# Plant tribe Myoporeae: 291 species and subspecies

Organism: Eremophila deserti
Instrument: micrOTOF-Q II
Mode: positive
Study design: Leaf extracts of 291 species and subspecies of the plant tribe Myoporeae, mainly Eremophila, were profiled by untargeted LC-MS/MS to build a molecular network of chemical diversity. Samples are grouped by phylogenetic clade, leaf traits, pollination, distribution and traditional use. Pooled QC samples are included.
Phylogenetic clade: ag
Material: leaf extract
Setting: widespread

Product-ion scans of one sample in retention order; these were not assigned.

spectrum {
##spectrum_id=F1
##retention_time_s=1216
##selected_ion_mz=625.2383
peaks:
• ion at 85.041, 43
• ion at 539.253, 56
• ion at 565.278, 67
• ion at 566.257, 100
}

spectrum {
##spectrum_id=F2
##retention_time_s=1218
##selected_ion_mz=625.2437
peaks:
• ion at 494.265, 40
• ion at 538.259, 98
• ion at 539.244, 35
• ion at 559.766, 35
• ion at 565.254, 59
• ion at 566.266, 90
• ion at 567.256, 32
• ion at 581.274, 100
• ion at 607.266, 60
• ion at 608.265, 40
}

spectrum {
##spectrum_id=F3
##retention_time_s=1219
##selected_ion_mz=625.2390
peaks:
• ion at 135.119, 34
• ion at 349.244, 25
• ion at 493.249, 24
• ion at 538.258, 100
• ion at 538.439, 23
• ion at 539.247, 32
• ion at 565.247, 97
• ion at 566.262, 50
• ion at 567.297, 36
• ion at 581.276, 39
• ion at 582.302, 25
• ion at 607.273, 61
• ion at 608.267, 39
}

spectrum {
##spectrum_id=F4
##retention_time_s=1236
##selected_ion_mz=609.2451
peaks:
• ion at 517.186, 35
• ion at 591.259, 100
• ion at 592.266, 71
}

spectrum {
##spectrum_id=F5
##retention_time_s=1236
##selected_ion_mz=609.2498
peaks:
• ion at 349.253, 20
• ion at 577.288, 26
• ion at 591.265, 100
• ion at 591.385, 28
• ion at 592.304, 27
}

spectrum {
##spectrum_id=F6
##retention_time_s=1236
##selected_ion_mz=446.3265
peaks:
• ion at 69.070, 51
• ion at 83.086, 47
• ion at 125.131, 100
• ion at 126.138, 7
• ion at 153.126, 25
• ion at 171.138, 27
• ion at 213.148, 14
• ion at 231.165, 5
}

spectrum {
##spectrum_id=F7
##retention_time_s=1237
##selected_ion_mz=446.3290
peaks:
• ion at 69.070, 49
• ion at 83.085, 39
• ion at 125.133, 100
• ion at 126.138, 4
• ion at 153.129, 12
• ion at 171.137, 29
• ion at 172.142, 5
• ion at 213.152, 7
• ion at 231.166, 5
}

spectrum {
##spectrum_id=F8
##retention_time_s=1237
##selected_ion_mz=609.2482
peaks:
• ion at 431.215, 11
• ion at 485.208, 11
• ion at 531.249, 11
• ion at 549.279, 16
• ion at 550.249, 13
• ion at 559.248, 15
• ion at 568.918, 11
• ion at 577.244, 10
• ion at 591.260, 100
• ion at 592.264, 53
}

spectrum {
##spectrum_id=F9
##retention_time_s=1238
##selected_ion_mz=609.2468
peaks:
• ion at 504.252, 6
• ion at 531.245, 18
• ion at 550.252, 6
• ion at 559.237, 19
• ion at 560.276, 6
• ion at 588.391, 5
• ion at 591.268, 100
• ion at 592.262, 42
• ion at 593.265, 10
}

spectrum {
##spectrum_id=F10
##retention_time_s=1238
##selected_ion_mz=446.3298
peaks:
• ion at 69.070, 70
• ion at 81.071, 11
• ion at 83.085, 54
• ion at 84.088, 7
• ion at 97.104, 5
• ion at 125.133, 100
• ion at 126.134, 12
• ion at 137.133, 5
• ion at 153.128, 23
• ion at 154.151, 5
• ion at 157.154, 4
• ion at 171.138, 37
• ion at 185.152, 7
• ion at 213.150, 20
• ion at 217.191, 5
• ion at 231.154, 6
}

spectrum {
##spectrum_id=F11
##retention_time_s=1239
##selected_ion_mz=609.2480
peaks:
• ion at 155.128, 6
• ion at 407.203, 4
• ion at 531.244, 13
• ion at 550.260, 6
• ion at 550.331, 5
• ion at 559.231, 10
• ion at 578.249, 4
• ion at 591.260, 100
• ion at 592.265, 39
• ion at 593.387, 5
• ion at 594.266, 4
}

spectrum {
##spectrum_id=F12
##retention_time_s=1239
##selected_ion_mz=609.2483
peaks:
• ion at 303.102, 6
• ion at 495.915, 6
• ion at 531.235, 22
• ion at 532.345, 4
• ion at 549.247, 6
• ion at 550.246, 7
• ion at 559.230, 11
• ion at 559.313, 7
• ion at 577.245, 8
• ion at 591.258, 100
• ion at 591.487, 4
• ion at 592.274, 37
• ion at 593.270, 12
}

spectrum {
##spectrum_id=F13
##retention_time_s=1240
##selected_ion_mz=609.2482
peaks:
• ion at 476.222, 5
• ion at 531.235, 20
• ion at 532.248, 4
• ion at 549.263, 8
• ion at 559.267, 11
• ion at 560.232, 4
• ion at 591.261, 100
• ion at 591.494, 4
• ion at 592.270, 45
• ion at 593.262, 9
}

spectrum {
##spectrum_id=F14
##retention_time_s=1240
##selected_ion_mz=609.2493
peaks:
• ion at 531.242, 24
• ion at 532.236, 8
• ion at 547.342, 5
• ion at 549.242, 9
• ion at 550.246, 10
• ion at 551.266, 6
• ion at 559.240, 8
• ion at 591.262, 100
• ion at 592.256, 40
• ion at 592.376, 9
• ion at 593.256, 7
}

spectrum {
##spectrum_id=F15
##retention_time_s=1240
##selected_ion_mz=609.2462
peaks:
• ion at 531.257, 9
• ion at 548.274, 4
• ion at 550.254, 6
• ion at 559.232, 13
• ion at 560.246, 5
• ion at 591.264, 100
• ion at 592.257, 44
• ion at 593.269, 6
• ion at 593.354, 5
}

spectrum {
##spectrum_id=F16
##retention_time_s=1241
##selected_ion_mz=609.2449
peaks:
• ion at 135.126, 5
• ion at 326.224, 17
• ion at 503.294, 5
• ion at 531.236, 22
• ion at 532.244, 6
• ion at 549.233, 6
• ion at 549.364, 5
• ion at 550.244, 7
• ion at 551.262, 5
• ion at 559.270, 15
• ion at 577.283, 5
• ion at 591.259, 100
• ion at 592.272, 32
• ion at 592.448, 5
• ion at 593.276, 5
}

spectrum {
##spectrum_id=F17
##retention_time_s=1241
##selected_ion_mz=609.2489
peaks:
• ion at 217.091, 5
• ion at 419.185, 5
• ion at 476.276, 5
• ion at 502.197, 5
• ion at 515.248, 6
• ion at 531.235, 16
• ion at 532.247, 6
• ion at 549.309, 6
• ion at 559.239, 13
• ion at 577.230, 6
• ion at 577.271, 6
• ion at 591.259, 100
• ion at 591.435, 5
• ion at 592.263, 44
• ion at 593.280, 12
• ion at 596.894, 6
}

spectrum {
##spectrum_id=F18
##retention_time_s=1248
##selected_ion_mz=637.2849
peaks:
• ion at 393.088, 6
• ion at 464.122, 5
• ion at 525.194, 14
• ion at 581.243, 100
• ion at 582.249, 31
• ion at 583.251, 10
}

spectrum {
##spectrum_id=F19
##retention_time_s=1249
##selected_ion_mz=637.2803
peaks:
• ion at 211.170, 4
• ion at 239.051, 4
• ion at 393.100, 6
• ion at 525.186, 13
• ion at 525.252, 7
• ion at 581.246, 100
• ion at 581.504, 5
• ion at 582.256, 31
• ion at 583.272, 12
}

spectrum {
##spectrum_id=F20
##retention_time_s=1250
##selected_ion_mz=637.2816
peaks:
• ion at 393.077, 8
• ion at 393.116, 8
• ion at 458.951, 4
• ion at 525.176, 10
• ion at 578.437, 5
• ion at 581.248, 100
• ion at 581.471, 5
• ion at 582.245, 38
• ion at 583.274, 9
}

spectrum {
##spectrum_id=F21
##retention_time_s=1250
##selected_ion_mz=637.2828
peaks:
• ion at 393.082, 8
• ion at 525.178, 13
• ion at 526.181, 6
• ion at 581.243, 100
• ion at 582.249, 31
• ion at 583.247, 10
}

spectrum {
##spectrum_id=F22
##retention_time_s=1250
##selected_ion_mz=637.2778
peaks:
• ion at 393.093, 6
• ion at 525.182, 11
• ion at 525.296, 4
• ion at 581.247, 100
• ion at 582.247, 33
• ion at 583.250, 7
}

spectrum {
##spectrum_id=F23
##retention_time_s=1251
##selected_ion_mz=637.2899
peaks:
• ion at 360.954, 5
• ion at 393.093, 7
• ion at 525.204, 12
• ion at 526.202, 6
• ion at 581.244, 100
• ion at 582.255, 38
• ion at 583.276, 7
}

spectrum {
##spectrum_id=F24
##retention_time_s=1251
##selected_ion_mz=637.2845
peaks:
• ion at 135.177, 5
• ion at 337.014, 6
• ion at 393.086, 13
• ion at 525.178, 14
• ion at 581.242, 100
• ion at 582.242, 32
• ion at 583.248, 6
}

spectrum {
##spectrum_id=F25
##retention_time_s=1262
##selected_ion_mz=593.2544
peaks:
• ion at 538.815, 34
• ion at 591.275, 100
}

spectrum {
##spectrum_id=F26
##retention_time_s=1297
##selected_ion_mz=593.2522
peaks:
• ion at 183.079, 27
• ion at 533.256, 100
• ion at 534.255, 83
• ion at 534.322, 58
}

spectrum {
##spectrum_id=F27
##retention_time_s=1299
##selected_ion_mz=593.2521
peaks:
• ion at 459.357, 18
• ion at 533.252, 100
• ion at 534.272, 31
}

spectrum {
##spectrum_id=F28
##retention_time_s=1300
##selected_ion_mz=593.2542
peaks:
• ion at 525.806, 20
• ion at 533.260, 100
• ion at 534.277, 54
}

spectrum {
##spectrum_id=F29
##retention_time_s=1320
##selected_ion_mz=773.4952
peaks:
• ion at 91.045, 7
• ion at 133.097, 8
• ion at 147.132, 7
• ion at 239.160, 6
• ion at 259.206, 16
• ion at 333.237, 13
• ion at 335.258, 27
• ion at 537.559, 6
• ion at 593.462, 9
• ion at 609.477, 5
• ion at 611.468, 100
• ion at 612.476, 44
• ion at 613.465, 10
• ion at 613.515, 9
• ion at 653.420, 6
• ion at 755.513, 5
• ion at 770.766, 6
}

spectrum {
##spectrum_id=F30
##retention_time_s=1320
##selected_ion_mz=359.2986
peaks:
• ion at 67.053, 16
• ion at 69.069, 27
• ion at 71.086, 93
• ion at 81.072, 28
• ion at 83.086, 37
• ion at 85.101, 100
• ion at 86.103, 10
• ion at 95.086, 86
• ion at 97.101, 23
• ion at 99.116, 8
• ion at 109.102, 52
• ion at 111.117, 11
• ion at 123.120, 14
• ion at 137.135, 12
• ion at 151.146, 9
• ion at 267.270, 24
• ion at 285.276, 11
• ion at 341.301, 25
}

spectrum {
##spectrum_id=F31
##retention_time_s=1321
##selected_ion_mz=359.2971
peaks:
• ion at 67.055, 14
• ion at 69.070, 30
• ion at 71.086, 100
• ion at 81.069, 44
• ion at 83.085, 50
• ion at 85.101, 96
• ion at 86.104, 11
• ion at 95.087, 96
• ion at 97.101, 47
• ion at 99.118, 13
• ion at 109.102, 35
• ion at 111.117, 19
• ion at 113.134, 16
• ion at 123.119, 30
• ion at 137.131, 9
• ion at 267.269, 32
• ion at 268.269, 11
• ion at 341.305, 23
}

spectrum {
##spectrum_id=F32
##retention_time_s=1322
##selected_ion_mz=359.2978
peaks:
• ion at 67.054, 25
• ion at 69.070, 19
• ion at 71.086, 100
• ion at 81.071, 34
• ion at 83.087, 22
• ion at 85.101, 63
• ion at 95.086, 68
• ion at 97.102, 34
• ion at 99.117, 16
• ion at 109.102, 35
• ion at 111.117, 13
• ion at 123.117, 27
• ion at 127.150, 5
• ion at 137.132, 8
• ion at 267.270, 18
• ion at 268.269, 6
• ion at 285.272, 6
• ion at 341.308, 9
}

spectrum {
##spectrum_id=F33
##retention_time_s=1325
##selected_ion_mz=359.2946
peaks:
• ion at 67.054, 16
• ion at 69.071, 17
• ion at 71.085, 86
• ion at 81.070, 33
• ion at 83.086, 30
• ion at 85.101, 100
• ion at 86.107, 11
• ion at 95.086, 72
• ion at 97.102, 36
• ion at 99.117, 15
• ion at 109.101, 54
• ion at 111.116, 14
• ion at 123.116, 22
• ion at 137.130, 15
• ion at 267.262, 15
• ion at 268.275, 9
• ion at 285.281, 10
• ion at 341.302, 18
}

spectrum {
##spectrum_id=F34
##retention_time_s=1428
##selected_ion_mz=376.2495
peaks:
• ion at 145.130, 37
• ion at 208.148, 50
• ion at 292.203, 49
• ion at 293.192, 94
• ion at 294.200, 32
• ion at 302.188, 100
}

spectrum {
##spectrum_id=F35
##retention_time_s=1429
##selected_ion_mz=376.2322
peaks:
• ion at 209.128, 50
• ion at 292.203, 46
• ion at 293.191, 71
• ion at 302.190, 100
}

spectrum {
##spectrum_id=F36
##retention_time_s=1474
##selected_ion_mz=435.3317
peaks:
• ion at 93.071, 8
• ion at 107.084, 19
• ion at 123.053, 5
• ion at 132.873, 4
• ion at 133.099, 21
• ion at 135.119, 17
• ion at 136.123, 5
• ion at 161.096, 18
• ion at 179.107, 100
• ion at 180.111, 20
}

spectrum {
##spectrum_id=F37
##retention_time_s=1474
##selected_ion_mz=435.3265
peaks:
• ion at 107.086, 10
• ion at 108.089, 5
• ion at 133.101, 11
• ion at 152.107, 5
• ion at 161.095, 32
• ion at 179.106, 100
• ion at 180.111, 12
• ion at 197.113, 5
}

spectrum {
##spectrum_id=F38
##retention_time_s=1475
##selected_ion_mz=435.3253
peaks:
• ion at 93.075, 7
• ion at 107.087, 16
• ion at 121.064, 6
• ion at 133.103, 16
• ion at 135.117, 16
• ion at 137.095, 5
• ion at 161.096, 33
• ion at 162.095, 7
• ion at 179.106, 100
• ion at 180.106, 7
• ion at 376.286, 6
}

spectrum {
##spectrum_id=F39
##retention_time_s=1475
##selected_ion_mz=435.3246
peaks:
• ion at 93.070, 8
• ion at 107.087, 11
• ion at 133.100, 11
• ion at 135.115, 17
• ion at 137.105, 6
• ion at 151.108, 5
• ion at 161.096, 28
• ion at 179.108, 100
• ion at 180.111, 19
• ion at 258.299, 5
• ion at 377.258, 5
}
